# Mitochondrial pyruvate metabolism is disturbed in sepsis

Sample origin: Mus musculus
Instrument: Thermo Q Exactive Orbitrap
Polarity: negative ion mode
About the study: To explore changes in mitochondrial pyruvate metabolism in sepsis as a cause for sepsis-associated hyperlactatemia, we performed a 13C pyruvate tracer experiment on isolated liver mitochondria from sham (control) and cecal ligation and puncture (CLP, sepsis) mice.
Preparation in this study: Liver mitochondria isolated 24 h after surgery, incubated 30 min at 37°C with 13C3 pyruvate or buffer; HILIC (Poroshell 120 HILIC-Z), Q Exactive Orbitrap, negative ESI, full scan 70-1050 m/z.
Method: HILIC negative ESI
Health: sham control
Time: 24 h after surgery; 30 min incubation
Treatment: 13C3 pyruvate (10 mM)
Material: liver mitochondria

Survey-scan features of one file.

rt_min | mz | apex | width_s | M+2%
3.06 | 161.045 | 5.0e6 | 6 | -
3.08 | 130.087 | 1.3e7 | 6 | -
3.09 | 161.045 | 4.7e6 | 16 | -
3.15 | 236.970 | 6.9e6 | 10 | -
3.16 | 271.939 | 1.3e6 | 138 | -
3.19 | 151.026 | 5.9e5 | 33 | -
3.19 | 211.063 | 4.9e5 | 10 | -
3.22 | 141.017 | 8.9e6 | 3 | -
3.22 | 208.069 | 8.4e5 | 17 | -
3.23 | 174.934 | 4.8e5 | 173 | -
3.27 | 236.970 | 6.7e6 | 3 | -
3.27 | 116.928 | 6.2e6 | 5 | -
3.28 | 212.074 | 1.3e7 | 5 | -
3.28 | 141.017 | 8.3e6 | 3 | -
3.31 | 236.970 | 6.2e6 | 5 | -
3.36 | 116.928 | 6.1e6 | 4 | -
3.38 | 141.017 | 9.7e6 | 19 | -
3.38 | 161.045 | 4.7e6 | 4 | -
3.38 | 177.968 | 1.4e6 | 143 | -
3.41 | 119.035 | 1.8e6 | 7 | -
3.46 | 236.970 | 6.3e6 | 2 | -
3.46 | 116.928 | 6.2e6 | 6 | -
3.51 | 161.045 | 4.3e6 | 5 | -
3.55 | 119.035 | 2.0e6 | 21 | -
3.56 | 212.074 | 1.5e7 | 3 | -
3.60 | 236.970 | 6.2e6 | 9 | -
3.61 | 141.017 | 9.8e6 | 9 | -
3.61 | 116.928 | 6.8e6 | 3 | -
3.61 | 161.045 | 4.7e6 | 10 | -
3.71 | 141.017 | 1.0e7 | 12 | -
3.71 | 161.045 | 4.4e6 | 5 | -
3.72 | 115.921 | 3.4e6 | 59 | -
3.84 | 220.959 | 7.0e5 | 166 | -
3.85 | 155.001 | 3.1e6 | 114 | -
3.92 | 212.074 | 1.5e7 | 6 | -
3.93 | 316.977 | 9.4e5 | 153 | -
3.94 | 161.045 | 4.2e6 | 13 | -
3.95 | 116.928 | 7.2e6 | 58 | -
3.96 | 127.001 | 1.2e6 | 112 | -
3.96 | 117.928 | 8.5e5 | 170 | -
3.99 | 317.974 | 1.6e6 | 156 | -
4.00 | 208.059 | 1.0e6 | 15 | -
4.09 | 141.017 | 1.1e7 | 4 | -
4.09 | 161.045 | 4.8e6 | 24 | -
4.09 | 115.920 | 3.2e6 | 20 | -
4.09 | 119.035 | 2.1e6 | 19 | -
4.14 | 236.970 | 6.1e6 | 20 | -
4.14 | 119.035 | 2.2e6 | 40 | -
4.19 | 235.973 | 1.5e7 | 13 | -
4.21 | 141.017 | 8.9e6 | 6 | -
4.21 | 209.069 | 1.0e6 | 15 | -
4.25 | 79.957 | 3.7e6 | 5 | -
4.25 | 79.956 | 5.8e5 | 5 | -
4.39 | 267.072 | 1.4e6 | 61 | -
4.41 | 236.970 | 4.6e6 | 3 | -
4.48 | 208.054 | 6.6e5 | 6 | -
4.52 | 79.957 | 7.9e6 | 21 | -
4.53 | 307.988 | 1.0e7 | 24 | -
4.53 | 236.970 | 5.6e6 | 7 | -
4.53 | 208.059 | 5.5e6 | 12 | -
4.53 | 161.045 | 4.6e6 | 40 | -
4.53 | 156.103 | 3.4e6 | 173 | -
4.53 | 156.012 | 2.0e6 | 176 | -
4.53 | 115.920 | 2.0e6 | 28 | -
4.53 | 140.108 | 1.6e6 | 94 | -
4.61 | 114.056 | 2.0e6 | 4 | -
4.62 | 79.957 | 6.5e6 | 2 | -
4.67 | 114.056 | 2.0e6 | 5 | -
4.72 | 307.988 | 1.1e7 | 6 | -
4.74 | 114.056 | 2.0e6 | 2 | -
4.75 | 79.957 | 7.2e6 | 10 | -
4.78 | 208.144 | 4.9e5 | 9 | -
4.81 | 115.921 | 1.3e6 | 17 | -
4.85 | 209.062 | 2.7e6 | 57 | -
4.85 | 156.012 | 1.7e6 | 2 | -
4.86 | 114.056 | 2.0e6 | 7 | -
4.86 | 113.024 | 1.9e6 | 6 | -
4.86 | 94.030 | 1.3e6 | 10 | -
4.86 | 121.029 | 1.2e6 | 6 | -
4.86 | 417.120 | 4.8e5 | 5 | -
4.91 | 211.063 | 2.9e6 | 10 | -
4.91 | 156.012 | 1.8e6 | 3 | -
4.92 | 385.022 | 3.1e6 | 94 | -
4.92 | 156.103 | 2.9e6 | 9 | -
4.92 | 87.045 | 2.8e6 | 38 | -
4.92 | 682.127 | 7.9e5 | 42 | -
4.94 | 235.973 | 7.4e6 | 2 | -
4.94 | 101.024 | 2.3e6 | 9 | -
4.94 | 119.035 | 2.0e6 | 12 | -
4.94 | 113.024 | 2.0e6 | 3 | -
4.94 | 155.001 | 1.5e6 | 5 | -
4.95 | 115.040 | 1.5e6 | 6 | -
4.95 | 122.025 | 1.3e6 | 9 | -
4.97 | 209.064 | 5.2e6 | 68 | -
4.97 | 683.125 | 1.1e6 | 75 | -
4.97 | 533.077 | 1.0e6 | 58 | -
4.97 | 93.972 | 5.9e5 | 9 | -
4.98 | 115.040 | 1.3e6 | 2 | -
4.99 | 235.973 | 7.9e6 | 2 | -
4.99 | 116.928 | 2.8e6 | 9 | -
